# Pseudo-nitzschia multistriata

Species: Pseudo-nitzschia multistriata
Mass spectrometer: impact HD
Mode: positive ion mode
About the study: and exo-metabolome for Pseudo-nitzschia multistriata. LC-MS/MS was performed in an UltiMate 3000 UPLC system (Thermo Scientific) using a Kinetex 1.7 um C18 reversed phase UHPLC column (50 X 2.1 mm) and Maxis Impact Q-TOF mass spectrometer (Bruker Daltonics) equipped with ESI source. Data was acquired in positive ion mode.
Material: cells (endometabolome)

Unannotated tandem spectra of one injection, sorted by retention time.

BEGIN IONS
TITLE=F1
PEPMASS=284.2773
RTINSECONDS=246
83.039 7
85.056 3
88.031 5
95.041 3
97.024 2
102.050 11
109.059 2
116.069 2
125.058 3
139.077 4
144.101 2
172.139 3
186.158 2
284.278 100
END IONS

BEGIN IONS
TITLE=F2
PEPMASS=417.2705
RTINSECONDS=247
105.030 53
109.025 53
119.046 77
131.050 59
143.051 100
145.068 62
157.070 74
169.071 57
193.074 55
195.090 52
207.092 50
221.108 52
247.128 44
259.129 51
END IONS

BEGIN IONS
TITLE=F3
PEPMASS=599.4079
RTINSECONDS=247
119.047 8
151.043 10
157.070 10
163.079 9
165.061 14
181.092 13
207.114 8
221.129 22
497.195 9
542.193 100
543.197 34
596.287 13
597.392 9
599.407 13
END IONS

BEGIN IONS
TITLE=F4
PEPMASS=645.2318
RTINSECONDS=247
537.222 41
569.250 29
585.247 81
586.250 53
587.259 25
589.280 57
595.231 28
601.275 28
613.237 80
614.248 36
625.221 62
627.254 55
643.234 100
643.442 75
END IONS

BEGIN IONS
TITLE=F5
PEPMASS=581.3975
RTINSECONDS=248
119.047 53
121.064 50
151.042 46
157.069 80
165.060 82
171.087 73
173.103 47
183.089 63
197.105 49
209.108 51
221.128 83
487.315 53
489.331 100
581.398 81
END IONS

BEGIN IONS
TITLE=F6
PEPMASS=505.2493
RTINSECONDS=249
123.006 5
123.041 6
176.963 56
194.976 100
195.984 6
269.021 14
311.242 83
312.247 17
351.232 7
413.203 20
431.215 9
487.238 7
503.315 5
505.251 76
END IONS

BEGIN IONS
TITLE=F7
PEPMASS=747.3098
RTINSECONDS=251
86.052 5
133.048 4
146.949 9
184.045 100
185.050 9
531.235 5
549.241 4
563.406 9
564.415 5
609.265 4
687.400 4
730.561 7
745.359 7
747.306 14
END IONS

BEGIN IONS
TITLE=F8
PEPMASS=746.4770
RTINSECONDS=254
86.053 7
146.948 100
184.047 22
194.980 6
541.421 39
542.430 15
563.406 94
564.410 46
687.401 46
688.403 12
728.559 7
743.475 34
744.477 21
746.480 58
END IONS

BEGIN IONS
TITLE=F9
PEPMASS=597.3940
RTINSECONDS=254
145.068 14
151.042 13
165.061 20
199.085 11
207.112 11
221.130 20
285.168 9
312.192 10
313.200 12
505.328 13
534.254 27
594.279 100
595.284 35
597.396 32
END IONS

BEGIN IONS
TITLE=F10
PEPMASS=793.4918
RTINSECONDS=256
86.052 4
132.103 4
146.948 5
184.046 40
185.050 3
194.976 4
209.055 3
613.428 9
614.421 3
705.541 7
737.424 5
791.484 10
791.553 5
793.490 100
END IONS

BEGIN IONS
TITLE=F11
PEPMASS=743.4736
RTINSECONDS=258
146.949 19
184.045 29
187.122 3
194.975 15
255.092 3
541.425 8
563.405 20
564.418 4
601.514 3
687.401 10
688.403 5
728.558 5
741.460 6
743.477 100
END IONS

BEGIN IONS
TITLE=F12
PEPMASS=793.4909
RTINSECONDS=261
135.082 1
184.045 5
215.158 1
307.213 2
308.214 1
469.273 1
491.256 20
492.262 6
493.260 1
543.289 9
544.291 3
793.491 100
END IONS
